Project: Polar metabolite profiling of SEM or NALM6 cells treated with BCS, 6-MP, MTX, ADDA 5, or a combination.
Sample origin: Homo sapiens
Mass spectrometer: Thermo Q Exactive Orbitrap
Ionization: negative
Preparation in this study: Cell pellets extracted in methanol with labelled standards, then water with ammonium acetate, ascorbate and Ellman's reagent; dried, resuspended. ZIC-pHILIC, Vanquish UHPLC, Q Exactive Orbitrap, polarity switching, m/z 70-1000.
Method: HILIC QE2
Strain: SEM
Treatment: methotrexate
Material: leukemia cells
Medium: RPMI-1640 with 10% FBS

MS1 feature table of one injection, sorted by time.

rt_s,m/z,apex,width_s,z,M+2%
476,408.047,2.5e5,16,-,-
476,256.047,2.4e5,6,-,-
476,156.032,2.3e5,12,-,-
476,492.083,2.2e5,9,-,-
476,76.970,2.2e5,12,-,-
476,523.075,2.1e5,14,-,-
476,112.990,2.0e5,12,-,-
477,403.061,1.2e6,6,1,23
478,330.047,2.5e6,6,1,4
478,87.009,2.5e6,9,-,-
478,206.031,2.3e6,21,-,-
478,202.037,1.8e6,16,-,-
478,153.021,1.8e6,6,-,-
478,111.010,1.6e6,22,-,-
478,138.003,1.5e6,12,-,-
478,209.031,1.4e6,10,-,-
478,162.042,1.1e6,21,-,-
478,201.042,1.1e6,10,1,-
478,212.076,1.0e6,16,-,-
478,230.068,1.0e6,6,1,-
478,255.233,8.4e5,6,-,-
478,172.027,7.3e5,21,-,-
478,303.036,6.8e5,6,-,-
478,159.031,6.8e5,10,-,-
478,200.105,6.8e5,6,-,-
478,89.024,6.8e5,19,-,-
478,183.042,6.8e5,19,-,-
478,189.053,6.7e5,21,-,-
478,183.079,6.6e5,12,-,-
478,125.026,6.3e5,10,-,-
478,229.977,6.1e5,6,-,-
478,117.021,5.9e5,21,-,-
478,408.060,5.1e5,6,-,-
478,71.014,5.1e5,15,-,-
478,381.079,4.9e5,12,1,-
478,357.095,4.8e5,6,1,-
478,201.089,4.6e5,10,-,-
478,119.036,4.3e5,9,-,-
478,382.966,4.3e5,6,-,-
478,123.016,4.3e5,12,-,-
478,151.998,3.8e5,15,-,-
478,212.057,3.6e5,16,-,-
478,157.125,3.6e5,10,-,-
478,121.031,3.6e5,21,-,-
478,183.031,3.5e5,6,-,-
478,217.036,3.5e5,10,-,-
478,166.056,3.1e5,12,-,-
478,263.041,3.1e5,6,-,-
478,143.109,3.0e5,7,-,-
478,142.016,3.0e5,12,-,-
478,398.058,2.9e5,6,-,-
478,364.053,2.8e5,9,-,-
478,424.055,2.8e5,15,-,-
478,142.024,2.6e5,6,-,-
478,396.971,2.6e5,10,-,-
478,74.025,2.6e5,12,-,-
478,170.011,2.5e5,10,-,-
478,219.176,2.5e5,4,-,-
478,123.010,2.4e5,15,-,-
478,174.042,2.3e5,19,-,-
478,172.034,2.3e5,10,-,-
478,155.036,2.3e5,9,-,-
478,131.036,2.2e5,12,-,-
478,144.032,2.2e5,19,-,-
478,182.047,2.2e5,16,-,-
478,216.052,2.1e5,9,-,-
478,81.046,2.0e5,12,-,-
478,218.031,2.0e5,7,-,-
479,389.054,2.9e5,15,-,-
479,319.079,5.3e5,6,-,-
479,277.057,4.3e5,6,-,-
479,291.008,3.7e5,6,-,-
479,401.058,3.6e5,6,-,-
479,287.052,3.2e5,18,-,-
479,270.008,3.0e5,7,-,-
479,263.077,3.0e5,6,-,-
479,334.059,3.0e5,6,-,-
479,161.010,2.7e5,19,-,-
479,427.055,2.6e5,6,-,-
479,332.063,2.5e5,15,1,-
479,245.031,2.3e5,6,-,-
479,164.058,2.0e5,9,-,-
481,131.019,1.4e6,12,-,-
481,133.016,1.3e6,7,-,-
481,98.025,4.3e5,19,-,-
481,106.997,2.4e5,12,-,-
482,336.075,6.4e5,6,1,-
482,361.058,5.9e5,6,-,-
482,377.053,4.3e5,9,-,-
482,243.062,2.9e5,6,-,-
482,421.080,2.6e5,11,-,-
482,318.064,2.2e5,10,-,-
482,247.094,2.2e5,14,-,-
483,362.042,1.4e6,9,-,-
483,378.049,1.3e6,5,1,-
483,277.038,1.3e6,6,1,-
483,465.070,9.2e5,5,1,-
483,433.080,6.3e5,5,-,-
483,477.070,5.3e5,5,-,-
483,375.038,3.7e5,5,-,-
483,276.041,3.2e5,5,-,-
483,464.073,2.2e5,8,-,-
483,345.028,2.2e5,9,-,-
484,153.068,2.4e6,12,1,-
484,123.058,2.2e6,10,-,-
484,397.008,2.2e5,9,-,-
485,362.054,1.7e6,5,-,-
485,346.079,7.4e5,9,1,-
485,523.132,4.8e5,5,1,-
485,376.051,2.8e5,14,-,-
485,381.049,2.9e6,9,-,-
485,255.063,1.2e6,13,1,-
485,380.053,7.8e5,9,-,-
485,455.041,4.4e5,9,1,-
485,111.021,4.2e5,15,-,-
485,222.063,4.0e5,5,-,-
485,125.037,4.0e5,6,-,-
485,126.021,2.5e5,30,-,-
485,328.068,2.0e5,5,-,-
486,105.020,2.4e6,22,-,-
486,152.061,4.9e5,6,-,-
489,229.959,5.5e5,9,-,-
489,276.988,4.0e5,6,-,-
489,426.938,3.7e5,3,-,-
489,320.063,1.8e6,9,1,-
489,291.053,1.3e6,8,1,-
489,202.056,1.1e6,4,-,-
489,291.084,9.0e5,9,1,-
489,138.987,8.7e5,6,-,-
489,380.065,8.1e5,9,1,-
489,121.042,7.4e5,10,-,-
489,143.000,7.1e5,15,-,-
489,124.000,6.5e5,16,-,-
489,229.987,5.6e5,8,-,-
489,155.001,4.5e5,16,-,-
489,372.074,4.1e5,8,-,-
489,402.992,3.7e5,10,1,-
489,157.063,3.5e5,4,-,-
489,382.052,3.4e5,9,-,-
489,362.085,3.4e5,3,-,-
489,153.032,3.4e5,16,-,-
489,290.058,3.2e5,6,-,-
489,247.064,2.8e5,7,-,-
489,413.085,2.8e5,4,-,-
489,415.100,2.7e5,11,-,-
489,403.556,2.5e5,10,-,-
489,290.099,2.1e5,10,-,-
491,373.070,1.6e6,8,-,-
491,341.975,9.2e5,6,-,-
491,393.079,3.1e5,7,-,-
491,350.976,3.1e5,4,-,-
491,177.042,3.0e5,12,-,-
494,261.062,1.5e6,3,-,-
494,369.014,1.5e6,10,1,-
494,320.063,1.4e6,3,-,-
494,365.084,1.2e6,6,-,-
494,353.009,1.2e6,8,1,-
494,246.062,8.0e5,4,1,-
494,364.991,7.5e5,6,-,-
494,367.069,7.1e5,7,-,-
494,345.075,6.3e5,8,-,-
494,349.014,5.8e5,7,1,-
494,365.054,5.4e5,9,1,-
494,353.053,5.0e5,13,-,-
494,262.018,4.9e5,6,1,-
494,375.086,3.8e5,4,-,-
494,446.991,3.7e5,12,-,-
494,293.069,3.2e5,6,-,-
494,362.085,3.0e5,4,-,-
494,276.988,2.7e5,4,-,-
494,290.058,2.3e5,3,-,-
494,245.078,2.3e5,6,-,-
494,374.074,2.3e5,3,-,-
494,328.014,2.0e5,12,-,-
495,339.064,2.2e5,6,-,-
495,80.965,1.4e6,22,-,-
495,88.988,2.6e5,13,-,-
497,94.981,2.9e6,7,-,-
497,341.975,1.6e6,3,1,-
497,355.052,1.6e6,3,-,-
497,89.024,1.6e6,6,-,-
497,329.073,1.3e6,3,-,-
497,226.997,1.0e6,3,-,-
497,365.084,9.6e5,4,1,-
497,106.997,8.1e5,6,-,-
497,135.025,8.1e5,6,-,-
497,162.042,6.0e5,13,-,-
497,100.040,5.8e5,13,-,-
497,110.026,4.5e5,7,-,-
497,119.036,4.3e5,6,-,-
497,229.977,4.1e5,6,-,-
497,116.984,4.0e5,6,-,-
497,160.026,4.0e5,6,-,-
497,371.029,3.0e5,4,-,-
497,249.043,2.7e5,6,-,-
497,329.063,2.2e5,6,-,-
497,166.016,2.2e5,6,-,-
498,320.998,2.4e6,3,-,-
498,336.062,2.3e6,8,-,-
498,316.991,1.4e6,4,1,7
498,428.095,1.1e6,6,-,-
498,338.078,5.1e5,3,-,-
498,487.041,3.3e5,11,-,-
498,339.074,2.3e6,3,1,-
498,135.037,1.7e6,6,-,-
498,135.025,1.1e6,12,-,-
498,199.983,1.0e6,7,-,-
498,134.990,8.9e5,4,-,-
498,349.039,8.8e5,3,-,-
498,135.073,8.0e5,13,-,-
498,83.014,7.1e5,13,-,-
498,226.048,6.9e5,3,-,-
498,211.002,6.7e5,6,-,-
498,135.039,6.2e5,6,-,-
498,234.062,5.5e5,3,-,-
498,262.062,4.9e5,9,1,-
498,292.087,4.8e5,3,-,-
498,189.041,4.0e5,6,-,-
498,185.970,3.4e5,6,-,-
498,305.024,3.3e5,9,1,-
498,98.025,3.2e5,13,-,-
498,331.079,2.6e5,12,-,-
498,155.994,2.6e5,6,-,-
498,273.062,2.2e5,4,-,-
498,287.041,2.1e5,4,-,-
498,185.010,2.1e5,6,-,-
498,351.055,2.0e5,8,-,-
498,274.077,2.0e5,3,-,-
500,117.021,2.0e6,7,-,-
500,109.042,1.9e6,10,-,-
500,85.029,1.2e6,9,-,-
500,260.992,7.2e5,4,-,-
500,295.013,4.3e5,10,-,-
500,247.027,3.0e5,12,-,-
501,323.008,4.7e5,10,1,-
501,459.045,3.0e5,9,-,-
501,229.987,5.1e5,3,-,-
503,163.018,7.4e5,4,-,-
504,87.009,2.7e6,15,-,-
504,263.058,2.0e6,12,1,-
504,327.057,1.8e6,4,-,-
504,341.019,1.7e6,6,1,-
504,198.991,1.5e6,13,-,-
504,313.024,1.4e6,7,1,-
504,273.073,1.1e6,7,-,-
504,321.046,7.2e5,18,-,-
504,355.052,6.3e5,6,-,-
504,138.003,5.7e5,12,-,-
504,283.264,5.3e5,9,-,-
504,341.975,4.5e5,8,-,-
504,189.053,4.1e5,6,-,-
504,155.001,3.9e5,7,-,-
504,212.057,3.5e5,6,-,-
504,329.073,3.1e5,3,-,-
504,271.067,2.9e5,6,-,-
504,318.084,2.9e5,17,-,-
504,101.005,2.9e5,6,-,-
504,418.996,2.8e5,7,-,-
504,185.010,2.8e5,9,-,-
504,367.988,2.7e5,9,-,-
504,343.034,2.7e5,7,-,-
504,511.132,2.5e5,15,-,-
504,122.026,2.2e5,7,-,-
504,275.002,2.1e5,10,-,-
504,113.026,2.0e5,9,-,-
505,356.110,1.1e6,13,-,-
505,664.120,3.8e5,10,-,-
505,429.099,2.3e5,18,-,-
506,202.037,2.9e6,18,-,-
506,160.993,1.9e6,9,1,-
506,99.009,1.4e6,4,-,-
506,165.068,8.0e5,12,-,-
506,118.053,7.6e5,6,-,-
506,141.021,7.2e5,15,-,-
506,274.057,5.3e5,13,-,-
506,192.024,5.2e5,6,-,-
506,96.970,5.1e5,6,-,-
506,163.052,4.5e5,9,-,-
506,189.041,4.4e5,10,-,-
506,259.057,4.3e5,9,-,-
506,215.068,4.2e5,9,-,-
506,156.031,4.1e5,10,-,-
506,244.058,3.8e5,5,-,-
506,380.986,3.8e5,8,-,-
506,153.021,3.7e5,16,-,-
506,151.053,3.5e5,10,-,-
506,183.078,3.3e5,10,-,-
506,337.089,3.2e5,10,-,-
506,299.062,3.0e5,6,-,-
506,147.058,3.0e5,9,-,-
506,130.982,2.9e5,7,-,-
506,243.063,2.7e5,9,-,-
506,311.062,2.4e5,12,-,-
506,275.089,2.3e5,12,-,-
506,461.105,2.2e5,12,-,-
506,108.005,2.1e5,6,-,-
507,281.051,2.3e6,4,-,-
507,226.997,1.9e6,6,-,-
507,357.058,1.8e6,12,1,6
507,330.047,8.9e5,16,-,-
507,228.994,7.2e5,5,-,-
507,248.078,5.8e5,18,-,-
507,277.038,3.4e5,7,-,-
507,322.998,3.4e5,7,-,-
510,353.054,1.1e6,9,-,-
510,262.057,9.3e5,8,-,-
510,286.057,8.3e5,9,-,-
510,334.059,6.1e5,8,-,-
510,347.063,5.6e5,9,-,-
510,241.047,3.9e5,11,-,-
510,310.050,3.8e5,9,-,-
510,230.031,3.1e5,11,-,-
510,126.021,2.8e5,10,-,-
510,352.058,2.7e5,10,-,-
510,258.062,2.6e5,12,-,-
510,186.042,2.4e5,9,-,-
510,465.070,2.4e5,7,-,-
510,290.069,2.0e5,7,-,-
510,333.063,2.0e5,9,-,-
510,318.064,2.0e5,8,-,-
511,381.049,7.1e5,12,-,-
511,245.078,4.2e5,15,-,-
511,322.047,2.7e5,7,-,-
511,380.065,2.1e5,12,-,-
511,249.062,1.5e6,18,-,-
511,249.025,1.2e6,10,-,-
511,230.068,1.1e6,13,1,-
511,229.977,1.0e6,8,-,-
511,288.041,9.7e5,6,-,-
511,323.043,7.2e5,6,-,-
511,263.041,5.8e5,12,-,-
511,261.073,5.2e5,12,-,-
511,351.038,5.0e5,9,-,-
511,358.040,4.1e5,8,-,-
511,255.063,3.9e5,7,-,-
511,217.036,3.5e5,10,-,-
511,275.041,2.8e5,34,-,-
511,291.009,2.8e5,7,-,-
511,219.052,2.7e5,15,-,-
511,227.068,2.6e5,4,-,-
511,309.083,2.5e5,9,-,-
511,539.101,2.5e5,10,-,-
511,331.067,2.2e5,10,-,-
511,350.042,2.1e5,6,-,-
513,317.033,2.4e6,6,-,-
513,362.054,4.4e5,9,1,-
513,319.048,4.1e5,7,-,-
513,449.106,3.4e5,11,-,-
513,88.004,2.6e6,12,-,-
513,88.040,2.6e6,18,-,-
513,144.008,2.4e6,13,-,-
513,316.068,1.9e6,11,-,-
513,235.046,1.1e6,7,-,-
513,316.036,7.8e5,6,-,-
513,302.052,7.4e5,19,-,-
513,208.987,6.8e5,28,-,-
513,293.051,5.0e5,28,-,-
513,375.998,4.8e5,8,1,-
513,382.966,3.9e5,13,-,-
513,140.037,3.2e5,13,-,-
513,222.992,3.2e5,8,-,-
513,304.068,3.1e5,42,-,-
513,172.026,2.9e5,7,-,-
513,189.005,2.9e5,6,-,-
513,170.047,2.7e5,12,-,-
513,344.043,2.7e5,9,-,-
513,333.028,2.6e5,9,-,-
513,378.049,2.6e5,7,-,-
513,198.042,2.4e5,7,-,-
513,314.052,2.0e5,9,-,-
514,299.022,2.9e6,7,1,4
514,182.010,2.0e6,22,-,-
514,105.020,1.7e6,63,-,-
514,160.026,1.2e6,13,-,-
514,298.026,9.4e5,6,-,-
514,201.042,5.1e5,13,-,-
514,466.084,4.3e5,9,1,-
514,408.060,3.4e5,12,-,-
514,389.053,2.8e5,9,-,-
514,318.036,2.8e5,7,-,-
514,405.068,2.6e5,24,-,-
514,73.029,2.4e5,9,-,-
514,407.064,2.1e5,12,-,-
514,233.067,2.1e5,3,-,-
514,425.003,2.1e5,6,-,-
516,362.042,1.3e6,12,-,-
516,313.018,5.2e5,9,1,45
516,379.033,1.9e6,11,1,-
516,344.031,1.4e6,8,-,-
516,130.024,1.3e6,18,-,-
516,390.049,1.2e6,7,-,-
516,409.044,1.1e6,13,-,-
516,127.005,1.1e6,15,-,-
516,214.997,8.5e5,15,-,-
516,378.037,8.1e5,6,-,-
516,206.031,7.7e5,15,-,-
516,88.012,6.3e5,15,-,-
516,393.038,5.7e5,8,-,-
516,301.038,5.2e5,7,-,-
516,86.001,5.2e5,10,-,-
